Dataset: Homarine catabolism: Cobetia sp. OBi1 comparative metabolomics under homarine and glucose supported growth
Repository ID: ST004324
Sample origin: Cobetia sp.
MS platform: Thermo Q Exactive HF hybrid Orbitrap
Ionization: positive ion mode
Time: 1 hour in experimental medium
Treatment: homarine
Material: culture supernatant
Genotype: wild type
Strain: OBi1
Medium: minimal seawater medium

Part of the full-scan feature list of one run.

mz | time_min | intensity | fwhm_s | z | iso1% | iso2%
97.052 | 8.48 | 2.0e4 | 8 | - | - | -
105.045 | 8.49 | 6.4e4 | 8 | - | - | -
400.070 | 8.49 | 3.7e4 | 16 | - | - | -
157.170 | 8.49 | 2.8e4 | 28 | - | - | -
422.051 | 8.49 | 2.8e4 | 17 | - | - | -
280.184 | 8.49 | 2.4e4 | 5 | - | - | -
216.096 | 8.49 | 2.2e4 | 14 | - | - | -
100.040 | 8.51 | 1.2e5 | 13 | - | - | -
176.039 | 8.51 | 3.0e4 | 13 | - | - | -
111.040 | 8.51 | 2.6e4 | 7 | - | - | -
472.178 | 8.51 | 2.6e4 | 8 | - | - | -
72.045 | 8.51 | 2.6e4 | 38 | - | - | -
376.117 | 8.51 | 2.2e4 | 13 | - | - | -
138.974 | 8.52 | 7.4e4 | 11 | - | - | -
79.125 | 8.52 | 7.1e4 | 13 | - | - | -
241.060 | 8.52 | 3.0e4 | 23 | - | - | -
171.077 | 8.52 | 2.2e4 | 15 | - | - | -
125.131 | 8.54 | 1.8e5 | 12 | - | - | -
183.965 | 8.54 | 8.6e4 | 13 | - | - | -
364.236 | 8.54 | 6.7e4 | 12 | - | - | -
163.076 | 8.54 | 5.1e4 | 146 | - | - | -
118.050 | 8.54 | 5.0e4 | 11 | - | - | -
230.159 | 8.54 | 3.7e4 | 12 | - | - | -
242.990 | 8.54 | 3.4e4 | 9 | - | - | -
276.128 | 8.54 | 3.0e4 | 21 | - | - | -
246.243 | 8.54 | 2.6e4 | 70 | - | - | -
265.139 | 8.54 | 2.6e4 | 17 | - | - | -
150.103 | 8.54 | 2.6e4 | 55 | - | - | -
236.074 | 8.54 | 2.6e4 | 47 | - | - | -
124.076 | 8.54 | 2.2e4 | 12 | - | - | -
146.118 | 8.54 | 2.1e4 | 10 | - | - | -
371.093 | 8.54 | 2.1e4 | 8 | - | - | -
210.077 | 8.55 | 1.5e5 | 23 | - | - | -
244.024 | 8.55 | 1.1e5 | 15 | - | - | -
140.035 | 8.55 | 7.1e4 | 26 | - | - | -
196.061 | 8.55 | 4.5e4 | 14 | - | - | -
162.009 | 8.55 | 3.4e4 | 29 | - | - | -
227.877 | 8.55 | 2.9e4 | 30 | - | - | -
226.108 | 8.55 | 2.9e4 | 58 | - | - | -
167.163 | 8.55 | 2.7e4 | 13 | - | - | -
186.186 | 8.55 | 2.5e4 | 20 | - | - | -
231.077 | 8.55 | 2.4e4 | 50 | - | - | -
333.169 | 8.55 | 2.3e4 | 16 | - | - | -
161.983 | 8.55 | 2.2e4 | 11 | - | - | -
148.112 | 8.55 | 2.2e4 | 40 | - | - | -
260.002 | 8.55 | 2.0e4 | 6 | - | - | -
229.073 | 8.55 | 2.0e4 | 6 | - | - | -
158.154 | 8.57 | 1.5e5 | 40 | - | - | -
105.045 | 8.57 | 5.6e4 | 46 | - | - | -
202.998 | 8.57 | 3.1e4 | 11 | - | - | -
422.065 | 8.57 | 2.8e4 | 13 | - | - | -
61.049 | 8.57 | 2.5e4 | 41 | - | - | -
172.153 | 8.57 | 2.2e4 | 10 | - | - | -
62.983 | 8.57 | 2.2e4 | 47 | - | - | -
246.021 | 8.57 | 2.1e4 | 9 | - | - | -
75.101 | 8.58 | 2.0e5 | 150 | - | - | -
129.103 | 8.58 | 1.3e5 | 16 | - | - | -
131.163 | 8.58 | 5.1e4 | 208 | - | - | -
261.121 | 8.58 | 3.5e4 | 57 | - | - | -
166.059 | 8.58 | 2.1e4 | 19 | - | - | -
198.077 | 8.60 | 8.3e4 | 15 | - | - | -
117.103 | 8.60 | 2.8e4 | 26 | - | - | -
247.166 | 8.60 | 2.2e4 | 21 | - | - | -
79.042 | 8.60 | 2.0e4 | 35 | - | - | -
125.091 | 8.62 | 3.7e4 | 79 | - | - | -
198.124 | 8.62 | 3.2e4 | 28 | - | - | -
318.301 | 8.62 | 2.4e4 | 6 | - | - | -
134.097 | 8.62 | 2.3e4 | 8 | - | - | -
301.068 | 8.63 | 3.5e4 | 15 | - | - | -
257.153 | 8.63 | 2.8e4 | 35 | - | - | -
94.546 | 8.65 | 6.4e4 | 11 | - | - | -
91.055 | 8.65 | 6.3e4 | 91 | - | - | -
200.059 | 8.65 | 3.1e4 | 14 | - | - | -
149.082 | 8.65 | 3.1e4 | 65 | - | - | -
176.092 | 8.65 | 2.9e4 | 79 | - | - | -
251.223 | 8.65 | 2.6e4 | 7 | - | - | -
167.068 | 8.65 | 2.4e4 | 22 | - | - | -
167.107 | 8.65 | 2.2e4 | 6 | - | - | -
232.061 | 8.66 | 5.9e4 | 12 | - | - | -
361.184 | 8.66 | 4.4e4 | 14 | - | - | -
249.054 | 8.66 | 3.7e4 | 12 | - | - | -
197.009 | 8.66 | 2.8e4 | 28 | - | - | -
271.138 | 8.66 | 2.5e4 | 15 | - | - | -
84.012 | 8.66 | 2.1e4 | 13 | - | - | -
172.097 | 8.68 | 2.4e4 | 50 | - | - | -
300.977 | 8.68 | 2.3e4 | 8 | - | - | -
217.089 | 8.68 | 2.3e4 | 58 | - | - | -
244.191 | 8.70 | 3.5e4 | 101 | - | - | -
134.072 | 8.70 | 3.2e4 | 20 | - | - | -
399.110 | 8.70 | 2.5e4 | 46 | - | - | -
168.066 | 8.71 | 2.6e4 | 12 | - | - | -
188.128 | 8.71 | 2.5e4 | 22 | - | - | -
133.064 | 8.71 | 2.5e4 | 64 | - | - | -
84.081 | 8.73 | 4.3e4 | 24 | - | - | -
200.071 | 8.73 | 3.1e4 | 15 | - | - | -
126.078 | 8.73 | 2.6e4 | 34 | - | - | -
167.093 | 8.73 | 2.5e4 | 21 | - | - | -
114.067 | 8.73 | 2.5e4 | 49 | - | - | -
97.065 | 8.73 | 2.3e4 | 19 | - | - | -
384.403 | 8.73 | 2.1e4 | 13 | - | - | -
319.035 | 8.74 | 6.1e4 | 13 | - | - | -
240.143 | 8.74 | 4.3e4 | 39 | - | - | -
232.028 | 8.74 | 4.2e4 | 11 | - | - | -
680.481 | 8.74 | 2.3e4 | 25 | - | - | -
460.270 | 8.74 | 2.1e4 | 14 | - | - | -
263.073 | 8.74 | 2.1e4 | 7 | - | - | -
170.118 | 8.74 | 2.1e4 | 26 | - | - | -
128.082 | 8.76 | 2.9e4 | 24 | - | - | -
128.071 | 8.76 | 2.6e4 | 26 | - | - | -
289.176 | 8.76 | 2.5e4 | 38 | - | - | -
327.207 | 8.76 | 2.2e4 | 15 | - | - | -
233.056 | 8.76 | 2.1e4 | 18 | - | - | -
155.087 | 8.78 | 4.0e4 | 16 | - | - | -
437.044 | 8.78 | 2.5e4 | 15 | - | - | -
117.066 | 8.78 | 2.3e4 | 4 | - | - | -
141.007 | 8.79 | 9.2e4 | 12 | - | - | -
80.949 | 8.79 | 5.3e4 | 13 | - | - | -
256.264 | 8.79 | 4.9e4 | 74 | - | - | -
321.032 | 8.79 | 3.0e4 | 12 | - | - | -
131.082 | 8.79 | 2.6e4 | 45 | - | - | -
82.946 | 8.79 | 2.2e4 | 10 | - | - | -
283.070 | 8.81 | 1.0e5 | 17 | - | - | -
153.090 | 8.81 | 9.9e4 | 20 | - | - | -
198.011 | 8.81 | 4.6e4 | 10 | - | - | -
194.010 | 8.81 | 3.2e4 | 9 | - | - | -
167.082 | 8.81 | 2.7e4 | 34 | - | - | -
189.114 | 8.81 | 2.0e4 | 10 | - | - | -
224.129 | 8.82 | 1.8e5 | 14 | 1 | 14 | -
117.114 | 8.82 | 1.4e5 | 20 | - | - | -
125.083 | 8.82 | 1.1e5 | 301 | - | - | -
146.081 | 8.82 | 7.2e4 | 14 | - | - | -
143.004 | 8.82 | 4.8e4 | 15 | - | - | -
198.966 | 8.82 | 2.7e4 | 9 | - | - | -
200.963 | 8.82 | 2.5e4 | 4 | - | - | -
212.212 | 8.82 | 2.1e4 | 40 | - | - | -
196.007 | 8.82 | 2.1e4 | 9 | - | - | -
193.134 | 8.82 | 2.0e4 | 13 | - | - | -
186.028 | 8.82 | 2.0e4 | 12 | - | - | -
244.061 | 8.84 | 5.1e4 | 19 | - | - | -
94.029 | 8.84 | 3.5e4 | 10 | - | - | -
156.984 | 8.84 | 3.3e4 | 13 | - | - | -
436.343 | 8.84 | 2.7e4 | 29 | - | - | -
103.051 | 8.84 | 2.3e4 | 22 | - | - | -
125.044 | 8.84 | 2.2e4 | 9 | - | - | -
170.027 | 8.84 | 2.2e4 | 21 | - | - | -
95.063 | 8.84 | 2.1e4 | 23 | - | - | -
213.060 | 8.86 | 1.6e5 | 15 | - | - | -
113.037 | 8.86 | 5.8e4 | 8 | - | - | -
362.020 | 8.86 | 2.9e4 | 7 | - | - | -
135.056 | 8.87 | 1.6e5 | 11 | - | - | -
60.058 | 8.87 | 1.5e5 | 66 | - | - | -
153.066 | 8.87 | 4.6e4 | 11 | - | - | -
114.111 | 8.87 | 2.2e4 | 35 | - | - | -
167.107 | 8.87 | 2.1e4 | 10 | - | - | -
113.046 | 8.89 | 3.3e4 | 110 | - | - | -
350.139 | 8.89 | 2.7e4 | 14 | - | - | -
169.094 | 8.89 | 2.1e4 | 7 | - | - | -
102.128 | 8.90 | 1.3e5 | 81 | - | - | -
258.040 | 8.90 | 4.5e4 | 19 | - | - | -
207.040 | 8.92 | 8.9e4 | 13 | - | - | -
184.061 | 8.93 | 1.4e5 | 25 | 1 | 13 | -
106.053 | 8.93 | 4.1e4 | 14 | - | - | -
215.038 | 8.95 | 3.0e4 | 20 | - | - | -
232.155 | 8.95 | 2.8e4 | 13 | - | - | -
151.087 | 8.95 | 2.2e4 | 39 | - | - | -
343.173 | 8.95 | 2.1e4 | 8 | - | - | -
137.108 | 8.96 | 2.1e4 | 18 | - | - | -
395.041 | 8.98 | 3.4e4 | 19 | - | - | -
70.066 | 8.99 | 1.4e5 | 71 | - | - | -
156.955 | 8.99 | 4.4e4 | 14 | - | - | -
395.054 | 8.99 | 3.3e4 | 15 | - | - | -
134.072 | 8.99 | 2.0e4 | 23 | - | - | -
104.108 | 8.99 | 2.0e4 | 14 | - | - | -
105.075 | 9.01 | 1.4e5 | 167 | - | - | -
194.041 | 9.01 | 6.0e4 | 9 | - | - | -
129.077 | 9.01 | 2.3e4 | 26 | - | - | -
229.097 | 9.03 | 5.7e4 | 11 | - | - | -
204.087 | 9.03 | 5.1e4 | 11 | - | - | -
147.998 | 9.03 | 3.3e4 | 10 | - | - | -
124.112 | 9.03 | 3.3e4 | 22 | - | - | -
95.050 | 9.03 | 3.2e4 | 27 | - | - | -
244.264 | 9.03 | 2.8e4 | 103 | - | - | -
132.077 | 9.03 | 2.1e4 | 30 | - | - | -
156.991 | 9.03 | 2.1e4 | 15 | - | - | -
318.301 | 9.03 | 2.0e4 | 10 | - | - | -
361.214 | 9.04 | 1.7e5 | 12 | - | - | -
373.096 | 9.04 | 8.0e4 | 13 | - | - | -
94.547 | 9.04 | 5.6e4 | 10 | - | - | -
120.096 | 9.04 | 5.4e4 | 14 | - | - | -
206.103 | 9.04 | 4.8e4 | 10 | - | - | -
232.061 | 9.04 | 4.3e4 | 14 | - | - | -
182.082 | 9.04 | 3.5e4 | 15 | - | - | -
182.078 | 9.04 | 2.4e4 | 26 | - | - | -
418.153 | 9.06 | 2.9e4 | 13 | - | - | -
162.009 | 9.06 | 2.6e4 | 26 | - | - | -
148.040 | 9.06 | 2.4e4 | 24 | - | - | -
355.369 | 9.06 | 2.3e4 | 17 | - | - | -
76.104 | 9.07 | 1.3e5 | 14 | - | - | -
133.061 | 9.07 | 4.8e4 | 13 | - | - | -
119.082 | 9.07 | 3.7e4 | 20 | - | - | -
180.041 | 9.07 | 2.9e4 | 16 | - | - | -
227.138 | 9.07 | 2.0e4 | 11 | - | - | -
146.001 | 9.09 | 9.0e4 | 12 | - | - | -
360.207 | 9.09 | 4.7e4 | 13 | - | - | -
75.097 | 9.09 | 4.2e4 | 11 | - | - | -
136.076 | 9.09 | 3.2e4 | 25 | - | - | -
241.060 | 9.09 | 2.2e4 | 14 | - | - | -
164.141 | 9.11 | 3.3e4 | 11 | - | - | -
431.149 | 9.11 | 3.3e4 | 14 | - | - | -
362.217 | 9.11 | 2.4e4 | 20 | - | - | -
436.343 | 9.11 | 2.0e4 | 11 | - | - | -
397.399 | 9.11 | 2.0e4 | 10 | - | - | -
238.071 | 9.12 | 3.3e4 | 10 | - | - | -
152.071 | 9.12 | 2.9e4 | 39 | - | - | -
125.045 | 9.12 | 2.6e4 | 17 | - | - | -
140.057 | 9.12 | 2.1e4 | 18 | - | - | -
235.129 | 9.14 | 1.5e5 | 16 | 1 | 13 | -
148.097 | 9.14 | 3.5e4 | 13 | - | - | -
283.058 | 9.14 | 2.4e4 | 33 | - | - | -
205.061 | 9.17 | 3.9e4 | 14 | - | - | -
105.067 | 9.17 | 2.5e4 | 16 | - | - | -
202.108 | 9.18 | 1.6e5 | 14 | - | - | -
140.060 | 9.18 | 2.0e4 | 13 | - | - | -
318.080 | 9.20 | 4.5e4 | 31 | - | - | -
132.066 | 9.20 | 2.8e4 | 21 | - | - | -
212.212 | 9.20 | 2.5e4 | 22 | - | - | -
303.105 | 9.20 | 2.5e4 | 16 | - | - | -
114.055 | 9.20 | 2.4e4 | 25 | - | - | -
150.103 | 9.20 | 2.1e4 | 11 | - | - | -
244.118 | 9.22 | 3.5e4 | 109 | - | - | -
457.024 | 9.22 | 2.2e4 | 10 | - | - | -
231.134 | 9.22 | 2.2e4 | 14 | - | - | -
143.068 | 9.23 | 2.0e5 | 13 | - | - | -
184.181 | 9.23 | 4.7e4 | 114 | - | - | -
134.082 | 9.23 | 2.1e4 | 23 | - | - | -
152.082 | 9.23 | 2.0e4 | 5 | - | - | -
211.170 | 9.23 | 2.0e4 | 6 | - | - | -
242.223 | 9.25 | 3.1e4 | 56 | - | - | -
472.163 | 9.25 | 2.9e4 | 18 | - | - | -
145.986 | 9.26 | 3.0e4 | 28 | - | - | -
215.089 | 9.26 | 2.4e4 | 17 | - | - | -
224.093 | 9.26 | 2.3e4 | 8 | - | - | -
206.045 | 9.28 | 2.8e4 | 13 | - | - | -
209.154 | 9.28 | 2.5e4 | 6 | - | - | -
128.057 | 9.28 | 2.2e4 | 10 | - | - | -
437.044 | 9.28 | 2.1e4 | 12 | - | - | -
128.071 | 9.28 | 2.1e4 | 34 | - | - | -
219.146 | 9.30 | 7.3e4 | 13 | - | - | -
399.191 | 9.30 | 4.2e4 | 9 | - | - | -
178.058 | 9.30 | 4.0e4 | 44 | - | - | -
137.071 | 9.30 | 3.5e4 | 9 | - | - | -
416.216 | 9.30 | 3.3e4 | 14 | - | - | -
256.105 | 9.30 | 3.2e4 | 14 | - | - | -
284.019 | 9.30 | 2.9e4 | 14 | - | - | -
134.097 | 9.30 | 2.0e4 | 18 | - | - | -
168.066 | 9.30 | 2.0e4 | 24 | - | - | -
162.090 | 9.31 | 8.8e4 | 13 | - | - | -
166.014 | 9.31 | 5.1e4 | 12 | - | - | -
112.051 | 9.31 | 4.9e4 | 109 | - | - | -
183.040 | 9.31 | 4.9e4 | 16 | - | - | -
304.099 | 9.31 | 2.8e4 | 23 | - | - | -
229.065 | 9.31 | 2.4e4 | 8 | - | - | -
157.097 | 9.31 | 2.3e4 | 14 | - | - | -
168.044 | 9.31 | 2.2e4 | 9 | - | - | -
187.123 | 9.33 | 9.8e4 | 22 | - | - | -
98.061 | 9.33 | 7.0e4 | 14 | - | - | -
212.111 | 9.33 | 6.8e4 | 11 | - | - | -
94.546 | 9.33 | 5.9e4 | 10 | - | - | -
172.153 | 9.33 | 2.2e4 | 49 | - | - | -
140.037 | 9.33 | 2.1e4 | 27 | - | - | -
224.088 | 9.34 | 3.2e4 | 9 | - | - | -
138.103 | 9.34 | 2.6e4 | 18 | - | - | -
165.064 | 9.34 | 2.4e4 | 9 | - | - | -
183.074 | 9.36 | 1.2e5 | 15 | - | - | -
94.546 | 9.36 | 9.0e4 | 9 | - | - | -
115.051 | 9.36 | 4.2e4 | 11 | - | - | -
316.189 | 9.36 | 2.5e4 | 32 | - | - | -
371.327 | 9.36 | 2.5e4 | 17 | - | - | -
116.090 | 9.36 | 2.2e4 | 9 | - | - | -
220.170 | 9.36 | 2.0e4 | 7 | - | - | -
240.087 | 9.36 | 2.0e4 | 6 | - | - | -
170.045 | 9.37 | 3.7e4 | 11 | - | - | -
207.028 | 9.37 | 3.2e4 | 9 | - | - | -
273.095 | 9.37 | 3.1e4 | 11 | - | - | -
121.029 | 9.37 | 3.0e4 | 112 | - | - | -
78.046 | 9.37 | 3.0e4 | 11 | - | - | -
166.054 | 9.37 | 2.8e4 | 10 | - | - | -
114.067 | 9.37 | 2.6e4 | 81 | - | - | -
157.170 | 9.37 | 2.5e4 | 26 | - | - | -
180.109 | 9.37 | 2.1e4 | 17 | - | - | -
199.049 | 9.37 | 2.0e4 | 11 | - | - | -
232.068 | 9.39 | 7.0e4 | 10 | - | - | -
407.171 | 9.39 | 4.2e4 | 11 | - | - | -
244.061 | 9.39 | 3.9e4 | 14 | - | - | -
226.071 | 9.39 | 3.6e4 | 11 | - | - | -
230.140 | 9.39 | 2.9e4 | 111 | - | - | -
226.108 | 9.39 | 2.6e4 | 44 | - | - | -
182.024 | 9.39 | 2.2e4 | 13 | - | - | -
680.482 | 9.39 | 2.1e4 | 21 | - | - | -
429.140 | 9.39 | 2.0e4 | 8 | - | - | -
96.056 | 9.40 | 4.2e4 | 27 | - | - | -
301.068 | 9.40 | 3.9e4 | 33 | - | - | -
74.024 | 9.40 | 3.2e4 | 12 | - | - | -
499.174 | 9.40 | 3.1e4 | 24 | - | - | -
245.186 | 9.40 | 3.1e4 | 11 | - | - | -
257.153 | 9.40 | 2.2e4 | 22 | - | - | -
111.067 | 9.42 | 1.3e5 | 68 | - | - | -
270.149 | 9.42 | 5.4e4 | 107 | - | - | -
102.056 | 9.42 | 5.2e4 | 15 | - | - | -
167.046 | 9.42 | 3.5e4 | 7 | - | - | -
156.991 | 9.42 | 2.6e4 | 24 | - | - | -
120.056 | 9.42 | 2.4e4 | 15 | - | - | -
170.072 | 9.42 | 2.2e4 | 11 | - | - | -
74.061 | 9.43 | 1.0e5 | 305 | - | - | -
112.062 | 9.43 | 8.4e4 | 21 | - | - | -
137.071 | 9.43 | 3.0e4 | 15 | - | - | -
231.034 | 9.43 | 2.9e4 | 7 | - | - | -
316.285 | 9.43 | 2.2e4 | 8 | - | - | -
92.071 | 9.43 | 2.1e4 | 21 | - | - | -
94.547 | 9.45 | 5.4e4 | 7 | - | - | -
86.097 | 9.45 | 4.6e4 | 12 | - | - | -
312.195 | 9.45 | 3.3e4 | 21 | - | - | -
213.094 | 9.45 | 2.2e4 | 13 | - | - | -
159.113 | 9.45 | 2.1e4 | 18 | - | - | -
144.079 | 9.47 | 1.1e5 | 11 | - | - | -
201.135 | 9.47 | 7.9e4 | 10 | - | - | -
275.091 | 9.47 | 5.7e4 | 106 | - | - | -
212.074 | 9.47 | 4.4e4 | 15 | - | - | -
217.108 | 9.47 | 2.4e4 | 154 | - | - | -
216.096 | 9.47 | 2.3e4 | 51 | - | - | -
231.077 | 9.47 | 2.0e4 | 38 | - | - | -
142.640 | 9.47 | 2.0e4 | 9 | - | - | -
159.077 | 9.48 | 3.6e4 | 28 | - | - | -
123.081 | 9.48 | 2.7e4 | 95 | - | - | -
148.040 | 9.48 | 2.6e4 | 25 | - | - | -
721.507 | 9.48 | 2.5e4 | 17 | - | - | -
108.053 | 9.50 | 4.2e4 | 21 | - | - | -
68.050 | 9.50 | 3.2e4 | 21 | - | - | -
164.137 | 9.50 | 3.0e4 | 92 | - | - | -
259.951 | 9.50 | 2.9e4 | 35 | - | - | -
314.147 | 9.50 | 2.6e4 | 66 | - | - | -
128.082 | 9.50 | 2.4e4 | 4 | - | - | -
340.349 | 9.50 | 2.3e4 | 11 | - | - | -
160.097 | 9.50 | 2.0e4 | 44 | - | - | -
310.045 | 9.50 | 2.0e4 | 9 | - | - | -
196.061 | 9.51 | 5.4e4 | 9 | - | - | -
451.116 | 9.51 | 3.8e4 | 13 | - | - | -
203.053 | 9.51 | 2.9e4 | 12 | - | - | -
242.114 | 9.51 | 2.9e4 | 7 | - | - | -
472.163 | 9.51 | 2.2e4 | 6 | - | - | -
103.051 | 9.53 | 2.8e4 | 40 | - | - | -
227.876 | 9.54 | 3.4e4 | 15 | - | - | -
157.170 | 9.54 | 3.0e4 | 15 | - | - | -
105.045 | 9.56 | 6.4e4 | 21 | - | - | -
94.547 | 9.56 | 4.2e4 | 4 | - | - | -
63.064 | 9.56 | 3.6e4 | 84 | - | - | -
182.045 | 9.56 | 3.5e4 | 9 | - | - | -
126.078 | 9.56 | 2.8e4 | 21 | - | - | -
355.369 | 9.56 | 2.7e4 | 26 | - | - | -
233.125 | 9.56 | 2.3e4 | 11 | - | - | -
154.087 | 9.56 | 2.2e4 | 23 | - | - | -
197.031 | 9.57 | 5.9e4 | 9 | - | - | -
126.103 | 9.57 | 2.4e4 | 17 | - | - | -
397.398 | 9.57 | 2.1e4 | 14 | - | - | -
236.074 | 9.59 | 3.1e4 | 56 | - | - | -
247.166 | 9.59 | 2.3e4 | 34 | - | - | -
160.108 | 9.61 | 6.1e4 | 13 | - | - | -
216.066 | 9.61 | 2.9e4 | 12 | - | - | -
137.060 | 9.61 | 2.7e4 | 12 | - | - | -
514.077 | 9.61 | 2.5e4 | 16 | - | - | -
107.090 | 9.62 | 8.3e4 | 20 | - | - | -
176.092 | 9.62 | 2.2e4 | 63 | - | - | -
336.050 | 9.64 | 6.5e4 | 14 | - | - | -
570.085 | 9.64 | 6.0e4 | 23 | - | - | -
379.074 | 9.64 | 4.4e4 | 11 | - | - | -
232.061 | 9.64 | 3.1e4 | 9 | - | - | -
289.176 | 9.64 | 2.3e4 | 20 | - | - | -
275.992 | 9.65 | 8.6e4 | 16 | - | - | -
134.072 | 9.65 | 2.1e4 | 22 | - | - | -
203.103 | 9.67 | 1.1e5 | 15 | - | - | -
154.050 | 9.67 | 7.6e4 | 13 | - | - | -
335.016 | 9.68 | 9.5e4 | 13 | 1 | 22 | 23
124.076 | 9.68 | 3.2e4 | 44 | - | - | -
137.060 | 9.68 | 2.8e4 | 21 | - | - | -
256.105 | 9.68 | 2.6e4 | 18 | - | - | -
348.134 | 9.70 | 8.6e4 | 13 | - | - | -
105.045 | 9.70 | 6.0e4 | 131 | - | - | -
393.054 | 9.70 | 4.8e4 | 15 | - | - | -
162.113 | 9.70 | 4.7e4 | 12 | - | - | -
433.037 | 9.70 | 2.7e4 | 26 | - | - | -
136.040 | 9.70 | 2.6e4 | 9 | - | - | -
186.186 | 9.70 | 2.5e4 | 294 | - | - | -
218.139 | 9.71 | 4.1e4 | 14 | - | - | -
186.022 | 9.71 | 3.4e4 | 27 | - | - | -
354.062 | 9.71 | 2.5e4 | 13 | - | - | -
482.021 | 9.71 | 2.4e4 | 14 | - | - | -
150.103 | 9.71 | 2.0e4 | 32 | - | - | -
128.057 | 9.73 | 1.3e5 | 17 | - | - | -
166.087 | 9.73 | 3.8e4 | 35 | - | - | -
571.087 | 9.73 | 3.4e4 | 16 | - | - | -
